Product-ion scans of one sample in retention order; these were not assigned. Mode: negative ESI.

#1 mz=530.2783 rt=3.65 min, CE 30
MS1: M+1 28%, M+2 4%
       mz       int
===================
  58.9209        40
 530.2775      1000

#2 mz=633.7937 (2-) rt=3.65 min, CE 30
       mz       int
===================
 161.0453       128
 552.2667       215
 552.7688       123
 633.7946       100
 973.4996       198
 974.5016       109
1087.5294        99
1105.5406      1000
1106.5432       610
1107.5461       196

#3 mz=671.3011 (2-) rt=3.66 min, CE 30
       mz       int
===================
 161.0452       152
 544.2697       404
 544.7709       201
 625.2958       962
 625.7970       632
 957.5048       101
1089.5454      1000
1090.5485       555
1251.5984       193
1252.5996       137

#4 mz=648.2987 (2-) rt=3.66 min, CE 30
       mz       int
===================
 161.0452       113
 544.2691       276
 544.7710       148
 625.2953       325
 625.7972       208
 957.5041       138
1089.5452      1000
1090.5477       503
1251.5994       164
1252.6001        91

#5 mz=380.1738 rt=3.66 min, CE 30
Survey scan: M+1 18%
       mz       int
===================
  79.9575         8
  80.9650        42
 124.0073        10
 222.0437        12
 255.1127        16
 380.1734      1000

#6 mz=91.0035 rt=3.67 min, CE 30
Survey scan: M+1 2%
       mz       int
===================
  44.9981      1000

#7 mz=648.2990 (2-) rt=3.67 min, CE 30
       mz       int
===================
 161.0452       135
 544.2690       135
 544.7711       271
 625.7972       356
 626.2976       157
 958.5063       128
1089.5463       545
1090.5486      1000
1091.5510       368
1252.6011       162

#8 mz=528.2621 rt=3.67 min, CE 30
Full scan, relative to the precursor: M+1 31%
       mz       int
===================
 114.0560        12
 120.0125         6
 186.1246         9
 216.1349        37
 369.2161         6
 380.1847         9
 476.8700         6
 484.2781        45
 528.2621      1000

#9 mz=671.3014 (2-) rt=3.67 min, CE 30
       mz       int
===================
 544.7702       295
 545.2722       356
 625.7980       531
 626.2992      1000
 626.7992       295
1089.5468       157
1090.5492       766
1091.5510       839
1092.5518       265
1253.6029       203

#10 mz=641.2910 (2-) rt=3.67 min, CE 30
       mz       int
===================
 161.0453       121
 537.2605       306
 537.7634       161
 618.2880       428
 618.7895       250
 943.4890       145
1075.5300      1000
1076.5322       509
1237.5836       154
1238.5856        89

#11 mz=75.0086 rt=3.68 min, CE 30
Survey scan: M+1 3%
       mz       int
===================
  72.9930        15
  75.0086      1000

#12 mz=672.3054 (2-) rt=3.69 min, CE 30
       mz       int
===================
 161.0450       181
 544.7711       384
 545.2730       133
 625.2968       194
 625.7968       966
 626.2982       453
1089.5465       424
1090.5487      1000
1091.5496       389
1252.5951       200

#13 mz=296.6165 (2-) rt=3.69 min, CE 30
       mz       int
===================
  79.9572        12
  80.9650        11
  96.9600        57
 217.1229         8
 235.1337        16
 253.0451        42
 260.0565        11
 296.6161      1000
 496.2738        34
 511.2550        10

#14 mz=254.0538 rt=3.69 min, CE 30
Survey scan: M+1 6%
       mz       int
===================
 139.0759         7
 147.0816        18
 148.0844        13
 165.0912        17
 166.0950        15
 191.1073        31
 192.1107        27
 209.1178        34
 210.1212        39
 254.0532      1000

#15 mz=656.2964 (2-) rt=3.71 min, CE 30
       mz       int
===================
 161.0451       203
 529.2638       297
 529.7667       172
 610.2908      1000
 610.7916       563
 633.2927       192
1059.5355       913
1060.5383       441
1105.5416       564
1106.5403       314

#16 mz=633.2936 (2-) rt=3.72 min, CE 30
       mz       int
===================
 161.0452       117
 253.0502       104
 529.2641       268
 529.7660       163
 610.2906       386
 610.7919       235
 927.4933       125
1059.5354      1000
1060.5378       544
1221.5900       183

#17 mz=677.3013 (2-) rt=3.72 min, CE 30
       mz       int
===================
 552.2672       109
 552.7699        80
 633.2932       146
 633.7957        96
1105.5428       150
1106.5442        98
1147.5551        94
1249.5859        85
1309.6041      1000
1310.6057       558

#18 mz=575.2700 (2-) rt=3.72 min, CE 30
       mz       int
===================
 161.0452       102
 471.2408       245
 471.7427       108
 552.2670       316
 552.7683       176
 811.4467       109
 943.4873      1000
 944.4910       439
1105.5409       208
1106.5441       117

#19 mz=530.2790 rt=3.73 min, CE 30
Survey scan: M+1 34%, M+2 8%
       mz       int
===================
  58.9209        39
 202.1203         9
 216.9801        10
 530.2776      1000

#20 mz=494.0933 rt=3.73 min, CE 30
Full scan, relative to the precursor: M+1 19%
       mz       int
===================
  61.9882      1000

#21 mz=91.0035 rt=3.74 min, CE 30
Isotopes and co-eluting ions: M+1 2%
       mz       int
===================
  44.9981      1000

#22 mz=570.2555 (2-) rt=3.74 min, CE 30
       mz       int
===================
 122.8415        43
 241.0939       124
1105.5415      1000
1106.5426       523
1107.5586        32

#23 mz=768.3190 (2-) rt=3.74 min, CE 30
       mz       int
===================
 269.0450       525
 431.0975       707
 432.1005       103
 471.2402        77
 552.2667       156
 552.7693        84
 943.4895       261
 944.4939       109
1105.5413      1000
1106.5435       478

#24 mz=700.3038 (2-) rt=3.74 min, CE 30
       mz       int
===================
 269.0456       113
 552.2670        70
 633.2933       129
 633.7968        78
1105.5438        66
1249.5851       100
1250.5886        53
1309.6034      1000
1310.6063       698
1311.6069       103

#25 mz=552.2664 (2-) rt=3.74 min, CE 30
       mz       int
===================
 131.0347        48
 161.0451        94
 471.2406       181
 471.7431        81
 552.2737       109
 811.4465       160
 812.4510        49
 925.4803        63
 943.4882      1000
 944.4914       453

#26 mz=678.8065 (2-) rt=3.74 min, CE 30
       mz       int
===================
 221.0661        74
 553.2687        58
 634.2969        80
1106.5442        61
1107.5474        72
1251.5886        98
1310.6071       425
1311.6104      1000
1312.6123       340
1313.6161        78

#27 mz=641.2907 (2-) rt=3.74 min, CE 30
       mz       int
===================
 552.2666      1000
 552.7681       512
 553.2692        33
 618.2881        51
 973.4992       484
 974.5012       229
1237.5833       242
1238.5869       142

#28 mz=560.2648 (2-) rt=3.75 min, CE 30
       mz       int
===================
 161.0452       101
 456.2355       228
 456.7371        96
 537.2619       329
 537.7632       179
 781.4350        98
 913.4775      1000
 914.4814       435
1075.5302       224
1076.5332       126

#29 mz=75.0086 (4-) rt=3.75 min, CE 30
       mz       int
===================
  72.9931        13
  75.0086      1000
 227.3086         5

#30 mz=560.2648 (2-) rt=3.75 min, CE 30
       mz       int
===================
 161.0452       108
 456.7369       233
 537.7632       347
 538.2653       136
 782.4398        87
 913.4777       304
 914.4816      1000
 915.4848       319
1076.5342       260
1077.5359       100

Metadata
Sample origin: Mus musculus
Mass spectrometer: Thermo Orbitrap Exploris 120
Extract: 80% methanol-water
Time: 8 weeks
Treatment: sodium fluoride (gavage)
Strain: C57BL/6J
Dose: 24 mg/kg
Material: ileal contents
Title: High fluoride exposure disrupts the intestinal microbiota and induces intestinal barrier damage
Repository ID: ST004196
